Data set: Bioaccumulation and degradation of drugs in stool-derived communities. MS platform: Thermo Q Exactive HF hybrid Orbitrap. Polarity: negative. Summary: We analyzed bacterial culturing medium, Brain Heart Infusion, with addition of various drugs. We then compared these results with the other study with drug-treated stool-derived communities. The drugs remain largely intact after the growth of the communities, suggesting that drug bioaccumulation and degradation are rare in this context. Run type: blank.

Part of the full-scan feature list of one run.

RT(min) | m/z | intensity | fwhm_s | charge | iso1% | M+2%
0.35 | 137.035 | 5.3e4 | 3 | - | - | -
0.35 | 215.051 | 5.0e4 | 3 | - | - | -
0.35 | 193.009 | 4.8e4 | 3 | - | - | -
0.35 | 376.813 | 4.3e4 | 2 | - | - | -
0.35 | 262.002 | 4.3e4 | 2 | - | - | -
0.35 | 149.994 | 4.3e4 | 3 | - | - | -
0.35 | 369.019 | 4.2e4 | 2 | - | - | -
0.35 | 117.055 | 4.2e4 | 3 | - | - | -
0.35 | 122.024 | 4.2e4 | 3 | - | - | -
0.35 | 187.108 | 4.0e4 | 3 | - | - | -
0.35 | 192.066 | 3.9e4 | 3 | - | - | -
0.35 | 136.040 | 3.8e4 | 2 | - | - | -
0.35 | 283.002 | 3.7e4 | 3 | - | - | -
0.35 | 109.029 | 3.6e4 | 3 | - | - | -
0.35 | 147.006 | 3.4e4 | 2 | - | - | -
0.35 | 91.029 | 2.5e4 | 2 | - | - | -
0.36 | 162.839 | 1.2e5 | 3 | - | - | -
0.36 | 160.841 | 1.1e5 | 3 | - | - | -
0.36 | 335.891 | 8.2e4 | 3 | - | - | -
0.36 | 129.030 | 7.9e4 | 3 | - | - | -
0.36 | 276.018 | 6.6e4 | 3 | - | - | -
0.36 | 180.066 | 5.8e4 | 3 | - | - | -
0.36 | 132.923 | 5.6e4 | 3 | - | - | -
0.36 | 233.971 | 5.4e4 | 2 | - | - | -
0.36 | 127.051 | 4.9e4 | 2 | - | - | -
0.36 | 334.864 | 4.9e4 | 3 | - | - | -
0.36 | 161.045 | 4.8e4 | 3 | - | - | -
0.36 | 326.830 | 4.6e4 | 2 | - | - | -
0.36 | 244.985 | 4.4e4 | 3 | - | - | -
0.36 | 164.836 | 4.3e4 | 2 | - | - | -
0.36 | 285.037 | 4.1e4 | 2 | - | - | -
0.36 | 104.025 | 3.8e4 | 3 | - | - | -
0.36 | 437.024 | 3.8e4 | 2 | - | - | -
0.36 | 307.020 | 3.6e4 | 3 | - | - | -
0.36 | 92.919 | 3.6e4 | 2 | - | - | -
0.36 | 103.039 | 3.4e4 | 3 | - | - | -
0.36 | 148.021 | 3.1e4 | 2 | - | - | -
0.36 | 325.011 | 2.9e4 | 2 | - | - | -
0.37 | 98.024 | 8.9e4 | 3 | - | - | -
0.37 | 128.959 | 5.7e4 | 2 | - | - | -
0.37 | 223.000 | 4.8e4 | 3 | - | - | -
0.37 | 367.021 | 4.3e4 | 3 | - | - | -
0.37 | 192.993 | 4.0e4 | 2 | - | - | -
0.37 | 110.024 | 3.9e4 | 2 | - | - | -
0.37 | 435.028 | 3.7e4 | 2 | - | - | -
0.37 | 399.027 | 3.7e4 | 2 | - | - | -
0.37 | 417.037 | 3.5e4 | 2 | - | - | -
0.37 | 114.989 | 3.2e4 | 3 | - | - | -
0.37 | 250.145 | 1.8e5 | 2 | - | - | -
0.37 | 182.988 | 6.7e4 | 3 | - | - | -
0.37 | 276.992 | 6.0e4 | 3 | - | - | -
0.37 | 189.018 | 4.8e4 | 2 | - | - | -
0.37 | 144.045 | 4.8e4 | 3 | - | - | -
0.37 | 701.428 | 4.5e4 | 2 | - | - | -
0.37 | 203.013 | 4.0e4 | 2 | - | - | -
0.37 | 151.039 | 2.5e4 | 3 | - | - | -
0.38 | 583.386 | 1.9e5 | 2 | 1 | 38 | -
0.38 | 465.432 | 9.9e4 | 2 | - | - | -
0.38 | 279.008 | 5.0e4 | 2 | - | - | -
0.38 | 415.022 | 4.8e4 | 3 | - | - | -
0.38 | 335.014 | 4.4e4 | 3 | - | - | -
0.39 | 423.385 | 2.4e5 | 2 | - | - | -
0.39 | 223.134 | 1.6e5 | 2 | - | - | -
0.39 | 437.364 | 1.1e5 | 2 | - | - | -
0.39 | 239.060 | 9.1e4 | 1 | - | - | -
0.39 | 397.031 | 6.4e4 | 3 | - | - | -
0.39 | 371.015 | 5.5e4 | 3 | - | - | -
0.39 | 313.032 | 5.3e4 | 3 | - | - | -
0.39 | 317.006 | 4.7e4 | 3 | - | - | -
0.39 | 267.026 | 4.4e4 | 2 | - | - | -
0.39 | 379.040 | 4.4e4 | 3 | - | - | -
0.39 | 381.301 | 2.3e5 | 2 | - | - | -
0.39 | 498.229 | 2.2e5 | 2 | - | - | -
0.39 | 353.306 | 2.1e5 | 2 | - | - | -
0.39 | 395.317 | 2.1e5 | 2 | - | - | -
0.39 | 409.333 | 2.0e5 | 2 | - | - | -
0.39 | 265.148 | 1.4e5 | 2 | - | - | -
0.39 | 395.244 | 1.4e5 | 2 | - | - | -
0.39 | 395.353 | 1.3e5 | 2 | - | - | -
0.39 | 369.036 | 1.0e5 | 2 | - | - | -
0.39 | 495.370 | 7.7e4 | 2 | - | - | -
0.39 | 419.033 | 5.6e4 | 2 | - | - | -
0.40 | 470.198 | 2.3e5 | 2 | - | - | -
0.40 | 291.008 | 1.9e5 | 14 | - | - | -
0.40 | 453.395 | 1.9e5 | 2 | - | - | -
0.40 | 411.312 | 1.7e5 | 2 | - | - | -
0.40 | 295.192 | 1.3e5 | 2 | - | - | -
0.40 | 381.265 | 1.2e5 | 2 | - | - | -
0.40 | 96.959 | 1.0e5 | 4 | - | - | -
0.40 | 337.239 | 1.0e5 | 2 | - | - | -
0.40 | 453.359 | 9.6e4 | 2 | - | - | -
0.41 | 343.249 | 2.5e5 | 2 | - | - | -
0.41 | 281.176 | 2.4e5 | 1 | - | - | -
0.41 | 383.244 | 2.2e5 | 2 | - | - | -
0.41 | 427.307 | 2.1e5 | 1 | - | - | -
0.41 | 397.296 | 2.1e5 | 2 | - | - | -
0.41 | 339.145 | 1.9e5 | 2 | - | - | -
0.41 | 385.296 | 1.9e5 | 2 | - | - | -
0.41 | 425.292 | 1.7e5 | 2 | - | - | -
0.41 | 369.228 | 1.6e5 | 2 | - | - | -
0.41 | 397.260 | 1.6e5 | 2 | - | - | -
0.41 | 474.192 | 1.6e5 | 2 | - | - | -
0.41 | 345.119 | 1.3e5 | 3 | - | - | -
0.41 | 355.020 | 1.2e5 | 21 | - | - | -
0.41 | 439.307 | 1.0e5 | 2 | - | - | -
0.41 | 297.171 | 2.6e5 | 2 | - | - | -
0.41 | 433.208 | 2.6e5 | 2 | - | - | -
0.41 | 417.213 | 2.5e5 | 3 | - | - | -
0.41 | 435.188 | 2.4e5 | 3 | - | - | -
0.41 | 371.171 | 2.4e5 | 2 | - | - | -
0.41 | 405.177 | 2.3e5 | 2 | - | - | -
0.41 | 355.177 | 2.3e5 | 2 | - | - | -
0.41 | 185.118 | 2.2e5 | 2 | - | - | -
0.41 | 431.229 | 2.2e5 | 2 | - | - | -
0.41 | 327.181 | 2.2e5 | 2 | - | - | -
0.41 | 387.166 | 2.1e5 | 3 | - | - | -
0.41 | 355.213 | 2.1e5 | 2 | - | - | -
0.41 | 401.182 | 2.1e5 | 3 | - | - | -
0.41 | 415.234 | 2.0e5 | 3 | - | - | -
0.41 | 229.072 | 2.0e5 | 2 | - | - | -
0.41 | 311.150 | 1.9e5 | 2 | - | - | -
0.41 | 399.239 | 1.9e5 | 1 | - | - | -
0.41 | 401.219 | 1.9e5 | 2 | - | - | -
0.41 | 153.055 | 1.9e5 | 3 | - | - | -
0.41 | 383.317 | 1.9e5 | 2 | - | - | -
0.41 | 419.229 | 1.9e5 | 3 | - | - | -
0.41 | 447.224 | 1.8e5 | 3 | - | - | -
0.41 | 415.198 | 1.8e5 | 3 | - | - | -
0.41 | 399.276 | 1.8e5 | 2 | - | - | -
0.41 | 341.270 | 1.6e5 | 2 | - | - | -
0.41 | 371.244 | 1.6e5 | 2 | - | - | -
0.41 | 325.166 | 1.6e5 | 3 | - | - | -
0.41 | 461.240 | 1.6e5 | 3 | - | - | -
0.41 | 399.203 | 1.6e5 | 2 | - | - | -
0.41 | 429.213 | 1.5e5 | 3 | - | - | -
0.41 | 445.208 | 1.5e5 | 3 | - | - | -
0.41 | 475.219 | 1.5e5 | 3 | - | - | -
0.41 | 267.124 | 1.5e5 | 3 | - | - | -
0.41 | 167.071 | 1.4e5 | 3 | - | - | -
0.41 | 461.203 | 1.4e5 | 3 | - | - | -
0.41 | 337.030 | 1.4e5 | 12 | - | - | -
0.41 | 389.219 | 1.4e5 | 3 | - | - | -
0.41 | 449.204 | 1.4e5 | 3 | - | - | -
0.41 | 445.245 | 1.4e5 | 3 | - | - | -
0.41 | 435.224 | 1.3e5 | 3 | - | - | -
0.41 | 413.181 | 1.3e5 | 2 | - | - | -
0.41 | 325.129 | 1.3e5 | 2 | - | - | -
0.41 | 341.124 | 1.2e5 | 3 | - | - | -
0.41 | 315.217 | 1.2e5 | 2 | - | - | -
0.41 | 319.039 | 1.2e5 | 6 | - | - | -
0.41 | 413.218 | 1.2e5 | 2 | - | - | -
0.41 | 429.249 | 1.2e5 | 3 | - | - | -
0.41 | 463.219 | 1.1e5 | 3 | - | - | -
0.41 | 311.114 | 1.1e5 | 2 | - | - | -
0.41 | 473.203 | 1.0e5 | 2 | - | - | -
0.41 | 413.255 | 9.6e4 | 2 | - | - | -
0.41 | 123.044 | 9.6e4 | 2 | - | - | -
0.41 | 489.234 | 9.4e4 | 3 | - | - | -
0.41 | 371.135 | 9.4e4 | 2 | - | - | -
0.41 | 387.027 | 8.7e4 | 10 | - | - | -
0.41 | 347.034 | 8.1e4 | 7 | - | - | -
0.42 | 285.098 | 2.6e5 | 3 | - | - | -
0.42 | 225.113 | 2.5e5 | 2 | - | - | -
0.42 | 377.146 | 2.5e5 | 2 | - | - | -
0.42 | 247.119 | 2.4e5 | 2 | - | - | -
0.42 | 387.203 | 2.4e5 | 2 | - | - | -
0.42 | 165.055 | 2.4e5 | 2 | - | - | -
0.42 | 361.187 | 2.3e5 | 3 | - | - | -
0.42 | 349.151 | 2.3e5 | 2 | - | - | -
0.42 | 301.202 | 2.3e5 | 2 | - | - | -
0.42 | 327.145 | 2.3e5 | 3 | - | - | -
0.42 | 317.197 | 2.3e5 | 2 | - | - | -
0.42 | 315.109 | 2.2e5 | 3 | - | - | -
0.42 | 305.023 | 2.2e5 | 6 | - | - | -
0.42 | 359.135 | 2.2e5 | 3 | - | - | -
0.42 | 259.001 | 2.2e5 | 6 | - | - | -
0.42 | 155.107 | 2.2e5 | 2 | - | - | -
0.42 | 417.177 | 2.2e5 | 3 | - | - | -
0.42 | 111.044 | 2.1e5 | 3 | - | - | -
0.42 | 385.187 | 2.0e5 | 3 | - | - | -
0.42 | 259.082 | 2.0e5 | 1 | - | - | -
0.42 | 125.096 | 2.0e5 | 2 | - | - | -
0.42 | 241.072 | 2.0e5 | 2 | - | - | -
0.42 | 188.998 | 2.0e5 | 2 | - | - | -
0.42 | 329.124 | 1.9e5 | 3 | - | - | -
0.42 | 403.161 | 1.9e5 | 2 | - | - | -
0.42 | 477.235 | 1.9e5 | 2 | - | - | -
0.42 | 371.208 | 1.9e5 | 3 | - | - | -
0.42 | 449.312 | 1.9e5 | 2 | - | - | -
0.42 | 287.033 | 1.8e5 | 5 | - | - | -
0.42 | 431.193 | 1.8e5 | 3 | - | - | -
0.42 | 407.193 | 1.7e5 | 3 | - | - | -
0.42 | 226.995 | 1.7e5 | 6 | - | - | -
0.42 | 173.022 | 1.7e5 | 2 | - | - | -
0.42 | 221.024 | 1.7e5 | 3 | - | - | -
0.42 | 271.083 | 1.7e5 | 2 | - | - | -
0.42 | 237.035 | 1.7e5 | 2 | - | - | -
0.42 | 301.012 | 1.7e5 | 5 | - | - | -
0.42 | 289.093 | 1.6e5 | 3 | - | - | -
0.42 | 333.018 | 1.6e5 | 5 | - | - | -
0.42 | 225.149 | 1.6e5 | 2 | - | - | -
0.42 | 137.060 | 1.6e5 | 2 | - | - | -
0.42 | 501.270 | 1.6e5 | 2 | - | - | -
0.42 | 183.102 | 1.6e5 | 2 | - | - | -
0.42 | 207.008 | 1.6e5 | 3 | - | - | -
0.42 | 315.028 | 1.6e5 | 5 | - | - | -
0.42 | 219.009 | 1.5e5 | 3 | - | - | -
0.42 | 171.007 | 1.5e5 | 2 | - | - | -
0.42 | 405.214 | 1.5e5 | 3 | - | - | -
0.42 | 299.016 | 1.4e5 | 4 | - | - | -
0.42 | 301.093 | 1.4e5 | 3 | - | - | -
0.42 | 251.015 | 1.4e5 | 3 | - | - | -
0.42 | 363.029 | 1.4e5 | 3 | - | - | -
0.42 | 447.188 | 1.4e5 | 3 | - | - | -
0.42 | 345.192 | 1.4e5 | 2 | - | - | -
0.42 | 433.245 | 1.4e5 | 2 | - | - | -
0.42 | 271.021 | 1.4e5 | 6 | - | - | -
0.42 | 139.039 | 1.3e5 | 2 | - | - | -
0.42 | 211.061 | 1.3e5 | 2 | - | - | -
0.42 | 385.150 | 1.3e5 | 3 | - | - | -
0.42 | 389.145 | 1.3e5 | 3 | - | - | -
0.42 | 433.172 | 1.3e5 | 3 | - | - | -
0.42 | 319.231 | 1.3e5 | 3 | - | - | -
0.42 | 97.029 | 1.2e5 | 2 | - | - | -
0.42 | 329.197 | 1.2e5 | 3 | - | - | -
0.42 | 204.993 | 1.2e5 | 4 | - | - | -
0.42 | 303.181 | 1.2e5 | 2 | - | - | -
0.42 | 269.006 | 1.2e5 | 5 | - | - | -
0.42 | 224.999 | 1.2e5 | 6 | - | - | -
0.42 | 111.008 | 1.2e5 | 4 | - | - | -
0.42 | 429.177 | 1.2e5 | 3 | - | - | -
0.42 | 152.996 | 1.1e5 | 6 | - | - | -
0.42 | 449.240 | 1.1e5 | 2 | - | - | -
0.42 | 303.027 | 1.1e5 | 6 | - | - | -
0.42 | 221.004 | 1.1e5 | 2 | - | - | -
0.42 | 421.209 | 1.0e5 | 2 | - | - | -
0.42 | 351.009 | 1.0e5 | 5 | - | - | -
0.42 | 415.161 | 1.0e5 | 3 | - | - | -
0.42 | 493.229 | 9.9e4 | 2 | - | - | -
0.42 | 399.166 | 9.8e4 | 2 | - | - | -
0.42 | 286.996 | 9.8e4 | 5 | - | - | -
0.42 | 319.003 | 9.8e4 | 9 | - | - | -
0.42 | 297.037 | 9.6e4 | 4 | - | - | -
0.42 | 365.024 | 9.5e4 | 6 | - | - | -
0.42 | 291.109 | 9.2e4 | 2 | - | - | -
0.42 | 335.034 | 8.6e4 | 22 | - | - | -
0.42 | 135.006 | 8.3e4 | 5 | - | - | -
0.43 | 325.185 | 2.1e5 | 4 | - | - | -
0.43 | 377.182 | 2.1e5 | 3 | - | - | -
0.43 | 379.198 | 2.0e5 | 1 | - | - | -
0.43 | 485.100 | 2.0e5 | 2 | - | - | -
0.43 | 239.015 | 1.9e5 | 3 | - | - | -
0.43 | 483.102 | 1.8e5 | 2 | - | - | -
0.43 | 141.016 | 1.8e5 | 2 | - | - | -
0.43 | 130.992 | 1.8e5 | 6 | - | - | -
0.43 | 331.022 | 1.7e5 | 3 | - | - | -
0.43 | 231.124 | 1.6e5 | 2 | - | - | -
0.43 | 165.019 | 1.6e5 | 4 | - | - | -
0.43 | 321.156 | 1.6e5 | 4 | - | - | -
0.43 | 321.119 | 1.5e5 | 2 | - | - | -
0.43 | 339.200 | 1.4e5 | 4 | - | - | -
0.43 | 281.025 | 1.4e5 | 3 | - | - | -
0.43 | 349.013 | 1.3e5 | 3 | - | - | -
0.43 | 331.102 | 1.3e5 | 2 | - | - | -
0.43 | 236.999 | 1.1e5 | 5 | - | - | -
0.43 | 217.013 | 1.1e5 | 3 | - | - | -
0.43 | 297.153 | 1.0e5 | 4 | - | - | -
0.43 | 73.029 | 9.7e4 | 3 | - | - | -
0.43 | 200.998 | 9.6e4 | 10 | - | - | -
0.44 | 98.024 | 1.2e5 | 90 | - | - | -
0.44 | 191.932 | 1.1e5 | 35 | - | - | -
0.44 | 116.920 | 8.8e4 | 9 | - | - | -
0.44 | 190.977 | 6.3e4 | 20 | - | - | -
0.44 | 122.024 | 6.1e4 | 5 | - | - | -
0.45 | 113.024 | 2.1e5 | 5 | - | - | -
0.45 | 173.926 | 2.0e5 | 6 | - | - | -
0.45 | 129.936 | 7.7e4 | 18 | - | - | -
0.45 | 89.004 | 6.5e4 | 5 | - | - | -
0.46 | 197.808 | 2.0e5 | 2 | - | - | -
0.46 | 195.810 | 1.8e5 | 3 | - | - | -
0.46 | 207.918 | 1.8e5 | 3 | - | - | -
0.46 | 259.816 | 1.0e5 | 3 | - | - | -
0.46 | 199.805 | 9.7e4 | 2 | - | - | -
0.46 | 276.018 | 8.0e4 | 5 | - | - | -
0.46 | 323.090 | 7.9e4 | 5 | - | - | -
0.46 | 363.876 | 7.4e4 | 10 | - | - | -
0.46 | 364.125 | 7.0e4 | 3 | - | - | -
0.46 | 88.003 | 5.9e4 | 3 | - | - | -
0.46 | 190.880 | 5.6e4 | 4 | - | - | -
0.46 | 191.855 | 5.5e4 | 2 | - | - | -
0.46 | 163.928 | 5.4e4 | 2 | - | - | -
0.46 | 279.109 | 4.3e4 | 3 | - | - | -
0.46 | 317.830 | 4.3e4 | 2 | - | - | -
0.46 | 146.905 | 4.2e4 | 4 | - | - | -
0.46 | 403.022 | 3.9e4 | 6 | - | - | -
0.47 | 248.922 | 1.9e5 | 3 | - | - | -
0.47 | 115.003 | 1.4e5 | 3 | - | - | -
0.47 | 216.877 | 1.2e5 | 2 | - | - | -
0.47 | 146.965 | 1.1e5 | 2 | - | - | -
0.47 | 221.903 | 8.7e4 | 8 | - | - | -
0.47 | 223.000 | 7.3e4 | 20 | - | - | -
0.47 | 197.889 | 7.2e4 | 2 | - | - | -
0.47 | 110.975 | 6.3e4 | 2 | - | - | -
0.47 | 133.991 | 4.8e4 | 2 | - | - | -
0.47 | 336.130 | 4.7e4 | 3 | - | - | -
0.47 | 173.118 | 2.6e5 | 3 | - | - | -
0.47 | 159.102 | 2.2e5 | 3 | - | - | -
0.47 | 117.928 | 1.3e5 | 3 | - | - | -
0.47 | 182.988 | 7.7e4 | 76 | - | - | -
0.47 | 352.125 | 7.3e4 | 3 | - | - | -
0.47 | 233.971 | 6.7e4 | 4 | - | - | -
0.47 | 186.085 | 6.4e4 | 3 | - | - | -
0.47 | 114.933 | 6.4e4 | 3 | - | - | -
0.47 | 287.014 | 6.3e4 | 3 | - | - | -
0.47 | 118.992 | 6.0e4 | 19 | - | - | -
0.47 | 165.022 | 5.5e4 | 3 | - | - | -
0.47 | 109.029 | 5.1e4 | 4 | - | - | -
0.47 | 429.037 | 5.0e4 | 20 | - | - | -
0.47 | 325.106 | 4.2e4 | 2 | - | - | -
0.47 | 218.988 | 4.0e4 | 3 | - | - | -
0.48 | 316.997 | 2.1e5 | 2 | - | - | -
0.48 | 347.007 | 1.5e5 | 2 | - | - | -
0.48 | 239.054 | 9.2e4 | 2 | - | - | -
0.48 | 194.905 | 6.4e4 | 4 | - | - | -
0.48 | 160.935 | 6.3e4 | 4 | - | - | -
0.48 | 369.036 | 6.1e4 | 18 | - | - | -
0.48 | 207.139 | 5.7e4 | 28 | - | - | -
0.48 | 188.941 | 4.9e4 | 12 | - | - | -
0.49 | 239.092 | 2.6e5 | 4 | - | - | -
0.49 | 225.077 | 2.4e5 | 3 | - | - | -
0.49 | 141.091 | 2.3e5 | 3 | - | - | -
0.49 | 181.087 | 1.8e5 | 3 | - | - | -
0.49 | 109.065 | 9.6e4 | 3 | - | - | -
0.49 | 197.045 | 9.5e4 | 2 | - | - | -
0.49 | 253.085 | 6.7e4 | 5 | - | - | -
0.49 | 114.055 | 6.1e4 | 16 | - | - | -
0.49 | 130.114 | 5.3e4 | 13 | - | - | -
0.49 | 271.001 | 5.2e4 | 10 | - | - | -
0.49 | 401.042 | 4.9e4 | 7 | - | - | -
0.49 | 417.037 | 3.6e4 | 4 | - | - | -
0.49 | 149.002 | 1.0e5 | 6 | - | - | -
0.49 | 263.014 | 5.3e4 | 7 | - | - | -
0.49 | 379.040 | 5.1e4 | 6 | - | - | -
0.49 | 405.017 | 5.0e4 | 8 | - | - | -
0.49 | 395.035 | 4.5e4 | 4 | - | - | -
0.49 | 269.022 | 4.1e4 | 3 | - | - | -
0.50 | 83.049 | 1.8e5 | 3 | - | - | -
0.50 | 302.981 | 1.7e5 | 2 | - | - | -
0.50 | 95.049 | 1.3e5 | 3 | - | - | -
0.50 | 95.024 | 8.2e4 | 17 | - | - | -
0.50 | 272.970 | 7.6e4 | 2 | - | - | -
0.50 | 193.050 | 6.5e4 | 2 | - | - | -
0.50 | 293.025 | 4.5e4 | 3 | - | - | -
0.51 | 299.919 | 2.0e5 | 17 | - | - | -
0.51 | 111.081 | 1.9e5 | 3 | - | - | -
0.51 | 175.024 | 7.6e4 | 2 | - | - | -
0.51 | 123.081 | 7.3e4 | 2 | - | - | -
0.51 | 303.181 | 5.9e4 | 4 | - | - | -
0.51 | 111.008 | 5.1e4 | 3 | - | - | -
0.51 | 233.004 | 4.8e4 | 17 | - | - | -
0.51 | 337.012 | 4.1e4 | 2 | - | - | -
0.52 | 315.034 | 2.3e5 | 2 | - | - | -
0.52 | 111.044 | 1.8e5 | 5 | - | - | -
0.52 | 155.034 | 1.2e5 | 4 | - | - | -
0.52 | 125.024 | 8.6e4 | 4 | - | - | -
0.52 | 401.107 | 7.7e4 | 3 | - | - | -
0.52 | 283.002 | 5.0e4 | 7 | - | - | -
0.52 | 367.003 | 4.3e4 | 9 | - | - | -
0.52 | 301.202 | 1.2e5 | 3 | - | - | -
0.52 | 205.009 | 1.1e5 | 25 | - | - | -
0.52 | 283.082 | 7.6e4 | 2 | - | - | -
0.52 | 109.040 | 5.0e4 | 69 | - | - | -
0.52 | 387.128 | 4.3e4 | 4 | - | - | -
0.53 | 275.150 | 2.0e5 | 4 | - | - | -
0.53 | 329.086 | 8.7e4 | 2 | - | - | -
0.53 | 287.186 | 7.9e4 | 2 | - | - | -
0.53 | 245.067 | 5.5e4 | 3 | - | - | -
0.53 | 293.006 | 4.5e4 | 4 | - | - | -
0.53 | 297.037 | 4.4e4 | 17 | - | - | -
0.54 | 227.053 | 2.4e5 | 3 | - | - | -
0.54 | 175.061 | 2.3e5 | 3 | - | - | -
0.54 | 241.989 | 2.3e5 | 2 | - | - | -
0.54 | 199.061 | 2.2e5 | 3 | - | - | -
0.54 | 299.995 | 1.5e5 | 3 | - | - | -
0.54 | 373.995 | 1.4e5 | 2 | - | - | -
0.54 | 256.112 | 1.4e5 | 2 | - | - | -
0.54 | 273.060 | 1.3e5 | 2 | - | - | -
0.54 | 216.980 | 1.2e5 | 3 | - | - | -
0.54 | 341.123 | 1.0e5 | 3 | - | - | -
0.54 | 171.011 | 9.9e4 | 3 | - | - | -
0.54 | 91.018 | 8.4e4 | 8 | - | - | -
0.54 | 207.008 | 7.8e4 | 4 | - | - | -
0.54 | 295.041 | 7.2e4 | 4 | - | - | -
0.54 | 308.998 | 7.2e4 | 20 | - | - | -
0.54 | 184.066 | 7.1e4 | 3 | - | - | -
0.54 | 146.987 | 6.9e4 | 56 | - | - | -
0.54 | 405.177 | 6.9e4 | 2 | - | - | -
0.54 | 389.144 | 6.4e4 | 5 | - | - | -
0.54 | 315.017 | 6.3e4 | 2 | - | - | -
0.54 | 276.992 | 6.1e4 | 20 | - | - | -
